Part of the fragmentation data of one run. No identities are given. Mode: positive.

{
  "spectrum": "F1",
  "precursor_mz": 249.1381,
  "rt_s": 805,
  "mass_to_charge": [81.0690, 91.0541, 93.0692, 95.0862, 105.0695, 107.0864, 109.1010, 117.0668, 119.0851, 121.1000, 131.0854, 133.0997, 139.0818, 145.1034, 147.1147, 175.1098, 176.1113, 177.0923, 185.1311, 187.1485, 215.1457, 231.1366],
  "i": [13, 23, 22, 25, 27, 20, 24, 14, 19, 14, 33, 23, 10, 32, 18, 100, 10, 48, 10, 56, 15, 13]
}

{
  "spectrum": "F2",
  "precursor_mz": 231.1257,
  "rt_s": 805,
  "mass_to_charge": [67.0540, 79.0541, 81.0678, 91.0545, 93.0700, 95.0862, 105.0703, 107.0872, 109.1007, 117.0692, 119.0853, 131.0857, 133.1024, 145.1000, 147.1206, 155.0899, 159.0793, 159.1162, 173.0977, 177.0923, 187.1461, 215.1385],
  "i": [13, 18, 42, 27, 25, 47, 55, 16, 13, 22, 23, 100, 18, 76, 14, 12, 29, 26, 17, 32, 61, 25]
}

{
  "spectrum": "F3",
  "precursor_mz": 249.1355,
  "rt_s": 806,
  "mass_to_charge": [81.0708, 91.0526, 93.0703, 95.0863, 105.0716, 107.0846, 109.1012, 119.0878, 131.0867, 133.0994, 145.1029, 147.0789, 147.1171, 159.0793, 173.0982, 175.1114, 176.1174, 177.0931, 187.1511, 203.1468, 215.1434, 231.1359],
  "i": [8, 12, 25, 24, 39, 22, 14, 8, 28, 14, 21, 7, 10, 8, 10, 100, 17, 17, 25, 13, 14, 17]
}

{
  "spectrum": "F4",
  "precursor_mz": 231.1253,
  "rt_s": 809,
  "mass_to_charge": [81.0705, 91.0534, 93.0689, 95.0127, 95.0860, 105.0698, 107.0841, 109.0996, 117.0691, 119.0834, 131.0842, 133.0999, 143.0509, 145.1014, 159.0801, 159.1140, 173.0669, 173.0970, 175.1132, 177.0917, 187.1479, 215.1425],
  "i": [14, 30, 26, 16, 12, 31, 20, 13, 11, 14, 100, 11, 11, 41, 11, 13, 14, 9, 17, 28, 45, 16]
}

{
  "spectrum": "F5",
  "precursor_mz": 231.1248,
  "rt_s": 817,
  "mass_to_charge": [67.0526, 69.0689, 79.0529, 81.0706, 91.0542, 93.0697, 95.0846, 105.0699, 107.0872, 117.0688, 119.0847, 129.0665, 131.0841, 133.0636, 133.0973, 143.0863, 145.0998, 147.1148, 157.1004, 175.1105, 176.1143, 185.1308],
  "i": [14, 12, 26, 16, 44, 13, 55, 71, 21, 23, 31, 13, 23, 12, 19, 12, 22, 20, 12, 100, 11, 13]
}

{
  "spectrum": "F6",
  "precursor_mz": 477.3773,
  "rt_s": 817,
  "mass_to_charge": [107.0857, 119.0824, 133.1002, 151.1971, 203.1778, 204.1791, 204.2068, 221.1903, 222.1920, 223.1914, 399.2220],
  "i": [2, 3, 2, 2, 41, 6, 5, 100, 21, 2, 2]
}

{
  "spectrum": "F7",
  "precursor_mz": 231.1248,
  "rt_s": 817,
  "mass_to_charge": [67.0549, 79.0522, 81.0704, 91.0549, 93.0715, 95.0141, 95.0859, 105.0692, 107.0843, 117.0678, 119.0854, 129.0702, 131.0856, 133.0648, 133.1015, 143.0845, 145.1010, 147.0798, 147.1151, 157.1037, 175.1120, 176.1131],
  "i": [12, 24, 11, 40, 14, 9, 46, 67, 18, 12, 34, 14, 21, 11, 13, 18, 23, 10, 23, 10, 100, 11]
}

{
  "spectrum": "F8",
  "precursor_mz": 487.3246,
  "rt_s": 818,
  "mass_to_charge": [175.1111, 203.1790, 204.1887, 215.1416, 221.1903, 222.1927, 222.2340, 231.1378, 232.1425, 233.1437, 249.1474, 250.1518],
  "i": [3, 23, 4, 3, 43, 7, 3, 100, 19, 3, 60, 8]
}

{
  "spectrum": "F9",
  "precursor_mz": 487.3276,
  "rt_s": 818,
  "mass_to_charge": [107.0886, 175.1149, 203.1790, 204.1844, 221.1889, 222.1916, 231.1370, 232.1404, 233.1561, 249.1501, 250.1531],
  "i": [2, 3, 20, 7, 50, 7, 100, 18, 3, 48, 8]
}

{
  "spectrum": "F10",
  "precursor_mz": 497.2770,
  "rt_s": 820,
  "mass_to_charge": [231.1367, 232.1394, 233.1484, 249.1492, 250.1519],
  "i": [100, 19, 3, 52, 10]
}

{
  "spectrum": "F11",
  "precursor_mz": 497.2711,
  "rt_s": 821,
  "mass_to_charge": [231.1387, 232.1386, 233.1434, 249.1476, 250.1519, 415.0742],
  "i": [100, 15, 3, 42, 8, 2]
}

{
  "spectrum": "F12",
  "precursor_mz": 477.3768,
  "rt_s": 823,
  "mass_to_charge": [95.0862, 107.0856, 119.0873, 147.1151, 203.1787, 204.1839, 221.1895, 222.1926],
  "i": [2, 2, 2, 3, 64, 7, 100, 15]
}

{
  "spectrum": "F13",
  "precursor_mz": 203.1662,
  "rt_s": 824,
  "mass_to_charge": [67.0545, 77.0417, 79.0528, 81.0699, 91.0554, 93.0707, 95.0859, 96.0885, 105.0693, 107.0849, 108.0885, 109.1010, 110.1043, 119.0860, 121.0994, 123.1166, 131.0835, 133.1008, 134.1064, 147.1170, 148.1197, 161.1316],
  "i": [34, 8, 36, 55, 35, 49, 97, 11, 100, 81, 7, 64, 7, 69, 24, 11, 9, 56, 9, 60, 14, 20]
}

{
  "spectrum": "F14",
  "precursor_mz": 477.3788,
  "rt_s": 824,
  "mass_to_charge": [147.1164, 203.1793, 204.1841, 221.1904, 222.1936],
  "i": [4, 53, 9, 100, 14]
}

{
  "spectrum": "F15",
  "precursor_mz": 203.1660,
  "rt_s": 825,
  "mass_to_charge": [67.0540, 69.0694, 77.0372, 79.0533, 81.0702, 91.0539, 93.0702, 95.0859, 96.0900, 105.0702, 107.0854, 108.0880, 109.1020, 119.0854, 121.1007, 123.1143, 131.0851, 133.1013, 145.1046, 147.1161, 148.1218, 161.1309],
  "i": [36, 7, 7, 33, 54, 37, 34, 88, 6, 100, 54, 6, 43, 53, 17, 7, 8, 36, 7, 65, 6, 13]
}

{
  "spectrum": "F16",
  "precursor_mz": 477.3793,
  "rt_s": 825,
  "mass_to_charge": [147.1154, 203.1790, 204.1818, 221.1893, 222.1945],
  "i": [3, 52, 8, 100, 16]
}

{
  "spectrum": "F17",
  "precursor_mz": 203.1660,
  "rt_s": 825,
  "mass_to_charge": [67.0538, 69.0704, 77.0404, 79.0549, 81.0696, 91.0549, 93.0698, 95.0853, 96.0871, 105.0703, 106.0731, 107.0854, 109.1012, 119.0851, 120.0901, 121.1028, 123.1161, 133.1005, 134.1049, 147.1161, 148.1250, 161.1304],
  "i": [28, 11, 6, 16, 49, 41, 38, 100, 5, 85, 7, 51, 38, 49, 6, 15, 9, 32, 6, 63, 7, 13]
}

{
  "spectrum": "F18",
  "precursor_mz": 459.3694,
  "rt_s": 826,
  "mass_to_charge": [95.0837, 145.0981, 147.1238, 203.1801, 204.1807, 221.1898, 222.1985],
  "i": [4, 3, 5, 60, 6, 100, 17]
}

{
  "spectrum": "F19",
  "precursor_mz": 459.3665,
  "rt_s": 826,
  "mass_to_charge": [125.0984, 147.1182, 203.1777, 204.1770, 221.1909, 221.2674, 222.1931, 407.2504],
  "i": [4, 6, 58, 14, 100, 4, 16, 4]
}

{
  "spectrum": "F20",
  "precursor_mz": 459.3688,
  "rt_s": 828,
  "mass_to_charge": [73.9793, 105.0681, 119.0897, 147.1208, 203.1799, 204.1982, 221.1897, 222.1922],
  "i": [5, 5, 5, 9, 57, 13, 100, 13]
}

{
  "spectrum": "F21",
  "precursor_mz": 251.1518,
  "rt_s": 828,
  "mass_to_charge": [79.0565, 81.0720, 85.0651, 92.0595, 93.0683, 95.0130, 95.0859, 96.0150, 105.0710, 107.0901, 109.1007, 119.0825, 131.0841, 133.0634, 145.0979, 147.1122, 151.0743, 175.0693, 175.1121, 176.1175, 177.0911, 231.1434],
  "i": [4, 4, 7, 2, 2, 100, 3, 13, 3, 2, 2, 4, 2, 3, 3, 2, 3, 2, 11, 3, 3, 2]
}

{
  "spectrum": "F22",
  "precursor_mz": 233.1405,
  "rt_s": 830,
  "mass_to_charge": [81.0676, 91.0536, 91.0763, 93.0680, 95.0127, 95.0448, 95.0839, 95.1036, 96.0279, 105.0691, 107.0874, 109.0640, 109.1028, 121.0635, 131.0846, 137.1371, 145.0966, 153.1316, 159.1090, 161.1327, 177.1307],
  "i": [21, 6, 5, 12, 100, 12, 9, 6, 9, 18, 6, 9, 7, 14, 8, 7, 6, 6, 7, 5, 13]
}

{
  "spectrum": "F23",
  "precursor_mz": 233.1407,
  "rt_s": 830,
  "mass_to_charge": [69.0699, 79.0500, 81.0329, 81.0705, 91.0523, 93.0726, 95.0135, 105.0692, 107.0849, 109.1197, 117.0665, 119.0871, 120.1038, 121.0652, 131.0817, 135.1200, 149.1389, 156.0915, 159.1121, 161.1268, 171.1497, 177.1283],
  "i": [8, 6, 5, 14, 8, 10, 100, 16, 12, 5, 8, 8, 5, 5, 8, 7, 6, 5, 7, 6, 5, 10]
}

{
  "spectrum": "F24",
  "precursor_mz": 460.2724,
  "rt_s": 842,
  "mass_to_charge": [131.0491, 210.1287, 211.1315, 211.1722],
  "i": [5, 100, 19, 6]
}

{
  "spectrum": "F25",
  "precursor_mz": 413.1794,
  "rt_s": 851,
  "mass_to_charge": [131.0849, 145.1008, 159.1158, 163.0403, 164.0387, 185.1289, 187.1482, 187.2376, 188.1525, 215.1373, 322.1962],
  "i": [8, 12, 11, 61, 9, 5, 100, 5, 19, 5, 6]
}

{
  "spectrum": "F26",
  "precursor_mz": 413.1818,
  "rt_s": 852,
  "mass_to_charge": [91.0534, 95.0841, 131.0850, 145.0990, 146.1127, 159.1161, 160.1182, 163.0385, 164.0417, 187.1484, 188.1520, 189.1502, 215.1371],
  "i": [4, 4, 8, 14, 3, 14, 5, 69, 6, 100, 16, 4, 4]
}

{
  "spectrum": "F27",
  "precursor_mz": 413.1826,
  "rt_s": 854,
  "mass_to_charge": [105.0662, 130.0812, 131.0823, 145.0982, 146.1176, 159.1269, 163.0389, 163.1447, 164.0391, 187.1493, 187.2354, 188.1515, 215.1413, 233.1486],
  "i": [5, 4, 10, 14, 6, 9, 81, 4, 8, 100, 5, 28, 10, 8]
}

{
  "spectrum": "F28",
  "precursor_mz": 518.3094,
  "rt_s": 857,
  "mass_to_charge": [60.0880, 86.0960, 104.1069, 125.0000, 184.0742, 185.0725, 187.1289, 231.1307, 233.1483, 466.3991, 500.3223],
  "i": [5, 6, 81, 5, 100, 6, 6, 6, 10, 6, 9]
}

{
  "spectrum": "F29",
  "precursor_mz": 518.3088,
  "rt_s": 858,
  "mass_to_charge": [86.0976, 104.1068, 105.1118, 184.0722, 185.0724, 233.1409, 260.1556, 279.1852],
  "i": [4, 67, 5, 100, 3, 3, 3, 3]
}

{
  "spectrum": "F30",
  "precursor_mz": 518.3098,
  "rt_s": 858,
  "mass_to_charge": [86.0954, 104.1063, 105.1094, 175.1192, 184.0721, 185.0779, 187.1447, 189.1642, 199.1403, 201.1644, 231.2287, 265.0174, 500.3167, 500.4095, 518.3155],
  "i": [6, 74, 5, 3, 100, 7, 5, 3, 3, 3, 3, 3, 6, 3, 41]
}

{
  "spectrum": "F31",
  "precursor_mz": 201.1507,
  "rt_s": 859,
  "mass_to_charge": [67.0546, 77.0391, 79.0542, 81.0692, 91.0543, 93.0696, 95.0864, 105.0701, 107.0846, 115.0523, 117.0691, 119.0852, 121.1003, 129.0715, 130.0767, 131.0854, 133.1020, 143.0833, 145.1001, 146.1069, 157.1021, 159.1174],
  "i": [15, 15, 31, 27, 52, 51, 23, 100, 65, 10, 32, 34, 10, 12, 19, 51, 15, 13, 96, 13, 10, 36]
}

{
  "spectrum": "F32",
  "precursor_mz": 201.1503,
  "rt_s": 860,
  "mass_to_charge": [67.0551, 77.0387, 79.0544, 81.0695, 91.0541, 93.0699, 95.0846, 105.0695, 107.0856, 109.1013, 117.0703, 119.0862, 129.0703, 130.0759, 131.0859, 133.0991, 143.0826, 144.0938, 145.1012, 146.1061, 159.1181, 160.1201],
  "i": [15, 16, 31, 27, 65, 57, 32, 88, 56, 8, 22, 36, 10, 26, 69, 16, 15, 13, 100, 17, 40, 8]
}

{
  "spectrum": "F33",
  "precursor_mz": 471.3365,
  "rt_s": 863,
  "mass_to_charge": [105.0789, 107.0891, 109.1043, 119.0837, 121.1110, 133.1046, 145.1003, 161.1306, 162.1375, 201.1632, 202.1664, 203.1894, 219.1705, 235.1680, 236.1728],
  "i": [6, 5, 6, 5, 5, 6, 7, 14, 5, 100, 13, 5, 23, 55, 12]
}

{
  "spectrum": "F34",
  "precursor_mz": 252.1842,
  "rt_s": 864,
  "mass_to_charge": [69.0690, 81.0686, 91.0488, 93.0760, 95.0114, 95.0846, 105.0706, 107.0911, 109.0961, 119.0848, 121.1005, 133.1022, 147.1169, 159.1146, 161.1317, 162.1495, 189.1649, 190.1715, 191.1661, 217.1473, 235.1656, 236.1583],
  "i": [9, 18, 6, 12, 23, 27, 52, 7, 7, 53, 6, 24, 24, 9, 42, 9, 100, 12, 9, 6, 37, 6]
}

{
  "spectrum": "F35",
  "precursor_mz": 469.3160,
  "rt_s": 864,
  "mass_to_charge": [161.1333, 162.1323, 189.1670, 201.1630, 217.1557, 218.1478, 219.1662, 235.1686, 236.1765],
  "i": [12, 7, 7, 48, 5, 4, 9, 100, 19]
}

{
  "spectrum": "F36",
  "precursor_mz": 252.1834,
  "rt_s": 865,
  "mass_to_charge": [81.0686, 93.0708, 95.0146, 95.0845, 105.0687, 107.0831, 109.1052, 119.0851, 120.0889, 133.0993, 145.1041, 147.1174, 159.1166, 161.1322, 162.1386, 179.1113, 189.1653, 190.1712, 190.2050, 217.1619, 235.1696, 236.1713],
  "i": [14, 9, 20, 19, 40, 9, 8, 59, 11, 14, 8, 20, 6, 37, 7, 7, 100, 7, 6, 15, 33, 6]
}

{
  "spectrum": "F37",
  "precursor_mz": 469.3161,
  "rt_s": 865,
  "mass_to_charge": [161.1317, 189.1631, 189.1935, 201.1640, 202.1577, 217.1587, 231.1389, 235.1678, 236.1749],
  "i": [10, 17, 7, 17, 5, 8, 6, 100, 15]
}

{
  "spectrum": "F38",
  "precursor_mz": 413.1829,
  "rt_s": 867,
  "mass_to_charge": [91.0543, 93.0672, 105.0699, 125.0894, 131.0865, 136.0461, 145.1022, 159.1219, 162.1340, 163.0391, 164.0474, 187.1475, 188.1464, 188.2005, 189.1541, 215.1405, 235.1631],
  "i": [4, 5, 4, 3, 6, 3, 21, 6, 3, 75, 8, 100, 14, 5, 4, 7, 4]
}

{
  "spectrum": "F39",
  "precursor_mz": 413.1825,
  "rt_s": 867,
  "mass_to_charge": [81.0673, 95.1006, 107.0867, 117.0365, 119.0834, 131.0850, 145.0996, 146.1010, 147.1177, 157.0677, 159.1172, 163.0395, 163.1122, 164.0418, 187.1486, 188.1519, 206.2063, 215.1466, 235.1642],
  "i": [5, 4, 3, 3, 3, 10, 18, 4, 3, 3, 9, 60, 3, 5, 100, 10, 2, 4, 3]
}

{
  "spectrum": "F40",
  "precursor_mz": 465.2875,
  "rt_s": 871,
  "mass_to_charge": [109.1004, 187.1480, 188.1512, 215.1406, 216.1419, 233.1525, 234.1565, 235.1644],
  "i": [4, 13, 2, 35, 5, 100, 18, 5]
}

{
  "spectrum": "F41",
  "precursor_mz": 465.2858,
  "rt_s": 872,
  "mass_to_charge": [109.1007, 177.0916, 187.1480, 188.1498, 215.1425, 216.1461, 233.1535, 234.1572, 235.1670],
  "i": [3, 3, 12, 2, 29, 4, 100, 14, 2]
}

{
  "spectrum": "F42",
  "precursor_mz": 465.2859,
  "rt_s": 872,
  "mass_to_charge": [109.1006, 177.0895, 187.1483, 215.1431, 216.1468, 233.1536, 234.1576],
  "i": [3, 3, 13, 30, 4, 100, 14]
}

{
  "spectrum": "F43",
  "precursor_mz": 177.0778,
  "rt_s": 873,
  "mass_to_charge": [65.0370, 77.0384, 79.0553, 91.0542, 92.0582, 93.0677, 105.0695, 107.0519, 115.0517, 116.0608, 117.0697, 129.0677, 131.0858, 132.0932, 135.0427, 159.0822],
  "i": [4, 6, 9, 100, 6, 4, 25, 8, 10, 17, 12, 17, 44, 7, 32, 6]
}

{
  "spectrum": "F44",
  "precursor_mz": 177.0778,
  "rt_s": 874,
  "mass_to_charge": [77.0381, 79.0529, 91.0547, 92.0541, 103.0542, 105.0725, 106.0779, 107.0487, 115.0529, 116.0610, 117.0686, 118.0725, 129.0701, 131.0859, 132.0870, 133.1064, 135.0443, 143.0697, 159.0800],
  "i": [10, 7, 100, 7, 11, 31, 4, 5, 9, 22, 13, 4, 10, 49, 7, 3, 27, 3, 10]
}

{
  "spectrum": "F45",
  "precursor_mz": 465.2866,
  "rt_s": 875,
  "mass_to_charge": [109.1010, 177.0909, 187.1477, 188.1515, 215.1428, 216.1460, 233.1534, 234.1566],
  "i": [3, 3, 15, 2, 32, 5, 100, 16]
}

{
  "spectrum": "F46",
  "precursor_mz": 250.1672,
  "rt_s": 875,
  "mass_to_charge": [79.0531, 81.0698, 91.0536, 93.0711, 95.0845, 105.0691, 107.0857, 109.1015, 131.0849, 133.0976, 137.0621, 145.0996, 159.0798, 159.1134, 173.0941, 177.0909, 187.1479, 188.1512, 197.1336, 215.1420, 216.1441, 233.1541],
  "i": [7, 15, 8, 18, 17, 19, 16, 27, 29, 8, 7, 29, 8, 9, 9, 24, 100, 17, 14, 56, 8, 30]
}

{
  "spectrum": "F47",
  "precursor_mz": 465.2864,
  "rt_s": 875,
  "mass_to_charge": [109.1009, 177.0903, 187.1480, 188.1506, 215.1430, 216.1458, 233.1533, 234.1569],
  "i": [4, 3, 15, 2, 32, 5, 100, 16]
}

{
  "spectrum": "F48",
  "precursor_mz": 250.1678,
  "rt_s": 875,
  "mass_to_charge": [79.0521, 81.0696, 91.0557, 93.0705, 95.0857, 105.0699, 107.0846, 109.1019, 119.0840, 131.0848, 133.1017, 137.0611, 145.1004, 147.1129, 159.1174, 177.0914, 187.1480, 188.1508, 197.1314, 215.1428, 216.1434, 233.1533],
  "i": [9, 16, 10, 21, 22, 17, 9, 35, 7, 26, 7, 11, 29, 10, 14, 23, 100, 13, 11, 54, 13, 29]
}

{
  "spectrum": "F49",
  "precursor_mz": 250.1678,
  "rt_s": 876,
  "mass_to_charge": [79.0529, 81.0699, 91.0532, 93.0702, 95.0849, 105.0701, 107.0855, 109.1012, 119.0858, 131.0858, 133.1006, 137.0587, 145.1013, 147.1172, 159.1149, 177.0908, 187.1474, 188.1525, 197.1339, 215.1424, 216.1463, 233.1523],
  "i": [10, 19, 13, 10, 23, 24, 16, 41, 10, 34, 13, 10, 32, 8, 9, 24, 100, 15, 13, 65, 11, 34]
}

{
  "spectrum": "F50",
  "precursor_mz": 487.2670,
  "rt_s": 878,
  "mass_to_charge": [255.1345, 256.1382, 257.1461, 273.1483, 274.1457],
  "i": [100, 19, 2, 12, 3]
}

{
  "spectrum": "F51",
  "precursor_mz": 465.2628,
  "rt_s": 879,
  "mass_to_charge": [109.1015, 177.0908, 187.1483, 215.1429, 216.1460, 233.1537, 234.1565, 235.1651],
  "i": [3, 3, 13, 32, 4, 100, 15, 2]
}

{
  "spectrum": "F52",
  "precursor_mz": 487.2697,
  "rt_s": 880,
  "mass_to_charge": [234.1534, 235.1683, 255.1363, 256.1379, 257.1516, 273.1532, 275.1667],
  "i": [2, 2, 100, 16, 6, 11, 3]
}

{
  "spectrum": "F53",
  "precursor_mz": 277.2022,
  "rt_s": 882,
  "mass_to_charge": [67.0531, 69.0676, 79.0542, 81.0715, 86.0669, 91.0541, 93.0695, 95.0858, 105.0735, 107.0852, 107.1415, 109.0977, 119.0872, 121.1011, 133.1000, 135.1144, 149.1335, 157.0992, 188.1494, 217.1620],
  "i": [25, 13, 42, 21, 7, 26, 100, 20, 10, 40, 6, 9, 9, 51, 15, 32, 11, 7, 8, 5]
}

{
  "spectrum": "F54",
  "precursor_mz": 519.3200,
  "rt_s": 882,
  "mass_to_charge": [104.1059, 131.0847, 132.0855, 145.1010, 159.1183, 163.1140, 175.1186, 184.0710, 187.1491, 205.1546, 206.1814, 215.1438, 216.1397, 223.1666, 233.1534, 234.1506, 251.1656, 287.1636, 337.2561, 501.3050, 502.3195],
  "i": [12, 16, 5, 7, 9, 6, 12, 37, 43, 29, 7, 13, 8, 6, 100, 15, 19, 8, 6, 6, 7]
}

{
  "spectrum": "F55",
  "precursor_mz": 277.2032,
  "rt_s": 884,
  "mass_to_charge": [67.0538, 69.0687, 77.0409, 79.0541, 80.0559, 81.0712, 82.0708, 91.0555, 93.0697, 94.0734, 95.0850, 105.0704, 107.0856, 109.1013, 117.0698, 119.0826, 121.1009, 123.1131, 133.0993, 135.1161, 147.1192, 149.1323],
  "i": [16, 5, 9, 48, 7, 17, 6, 33, 100, 11, 20, 9, 33, 8, 6, 5, 37, 5, 17, 20, 9, 6]
}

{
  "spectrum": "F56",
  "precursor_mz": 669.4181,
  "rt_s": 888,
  "mass_to_charge": [173.1311, 207.1369, 215.1785, 243.2070, 253.1942, 271.2045, 272.2108, 281.1883, 289.2159, 290.2189, 299.2003, 300.2050, 317.2115, 318.2134, 335.2262, 336.2248],
  "i": [3, 4, 3, 3, 7, 29, 7, 3, 20, 4, 36, 7, 100, 23, 7, 3]
}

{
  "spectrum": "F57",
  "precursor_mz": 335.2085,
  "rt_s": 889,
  "mass_to_charge": [81.0691, 93.0698, 95.0852, 105.0705, 107.0863, 109.1019, 119.0846, 121.1013, 123.0794, 131.0839, 133.1013, 135.1179, 145.1028, 147.1161, 159.1178, 161.1320, 173.1332, 215.1761, 243.2112, 253.1960, 271.2065, 299.1992],
  "i": [69, 57, 100, 54, 84, 44, 45, 54, 33, 39, 61, 36, 39, 31, 36, 39, 85, 53, 36, 49, 48, 31]
}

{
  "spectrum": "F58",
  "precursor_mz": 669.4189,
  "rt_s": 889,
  "mass_to_charge": [173.1315, 207.1419, 215.1784, 243.2144, 253.1940, 271.2053, 272.2073, 281.1903, 289.2157, 290.2191, 299.2014, 300.2041, 317.2109, 318.2157, 319.2139, 335.2251, 336.2206],
  "i": [2, 3, 4, 2, 8, 30, 6, 3, 18, 5, 32, 7, 100, 21, 2, 7, 2]
}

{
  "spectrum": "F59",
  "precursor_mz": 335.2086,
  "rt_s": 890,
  "mass_to_charge": [81.0699, 93.0705, 95.0863, 105.0691, 107.0854, 109.1011, 119.0846, 121.1012, 123.0803, 131.0854, 133.1008, 135.1179, 145.1013, 147.1169, 159.1180, 161.1320, 173.1322, 213.1647, 215.1792, 243.2082, 253.1939, 271.2059],
  "i": [68, 86, 100, 40, 100, 70, 74, 71, 33, 49, 66, 45, 45, 51, 44, 43, 81, 43, 69, 43, 60, 66]
}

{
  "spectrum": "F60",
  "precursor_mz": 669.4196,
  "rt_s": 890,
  "mass_to_charge": [207.1389, 215.1804, 253.1938, 271.2054, 272.2110, 281.1868, 289.2148, 290.2184, 299.2002, 300.2017, 317.2114, 318.2144, 319.2181, 335.2197],
  "i": [4, 2, 6, 32, 6, 3, 20, 4, 38, 7, 100, 20, 2, 8]
}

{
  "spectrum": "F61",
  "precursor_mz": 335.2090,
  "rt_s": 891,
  "mass_to_charge": [81.0697, 93.0701, 95.0860, 105.0692, 107.0854, 109.1016, 119.0849, 121.1017, 133.1020, 135.1176, 143.0854, 145.1019, 147.1188, 149.1316, 159.1167, 161.1319, 173.1328, 213.1641, 215.1790, 243.2122, 253.1973, 271.2053],
  "i": [83, 83, 100, 52, 76, 55, 66, 79, 65, 52, 32, 54, 35, 31, 41, 47, 76, 34, 48, 34, 49, 57]
}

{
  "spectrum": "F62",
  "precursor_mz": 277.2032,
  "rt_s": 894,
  "mass_to_charge": [67.0538, 69.0711, 77.0386, 79.0532, 80.0558, 81.0690, 91.0576, 93.0699, 94.0720, 95.0865, 105.0715, 107.0870, 109.1025, 119.0824, 121.1020, 122.1062, 132.0887, 133.1018, 134.1003, 135.1214, 145.0991, 149.1327],
  "i": [26, 13, 12, 61, 9, 32, 13, 100, 7, 21, 23, 33, 9, 6, 24, 11, 6, 11, 6, 8, 6, 5]
}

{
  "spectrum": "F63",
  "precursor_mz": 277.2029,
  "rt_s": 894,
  "mass_to_charge": [67.0561, 69.0687, 77.0390, 79.0535, 81.0693, 81.1004, 83.0855, 91.0561, 93.0689, 94.0696, 95.0856, 105.0699, 107.0860, 108.0871, 109.1004, 119.0817, 121.0981, 131.0825, 133.1034, 135.1173, 149.1303],
  "i": [20, 16, 13, 74, 27, 5, 14, 11, 100, 6, 25, 12, 66, 7, 7, 7, 24, 6, 10, 26, 18]
}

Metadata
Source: Eremophila sturtii
MS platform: micrOTOF-Q II
Study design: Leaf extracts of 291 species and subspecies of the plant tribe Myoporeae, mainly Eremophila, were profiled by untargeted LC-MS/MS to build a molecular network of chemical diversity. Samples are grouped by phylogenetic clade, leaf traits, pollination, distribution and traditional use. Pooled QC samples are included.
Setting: eremean
Phylogenetic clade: h
Material: leaf extract
Project: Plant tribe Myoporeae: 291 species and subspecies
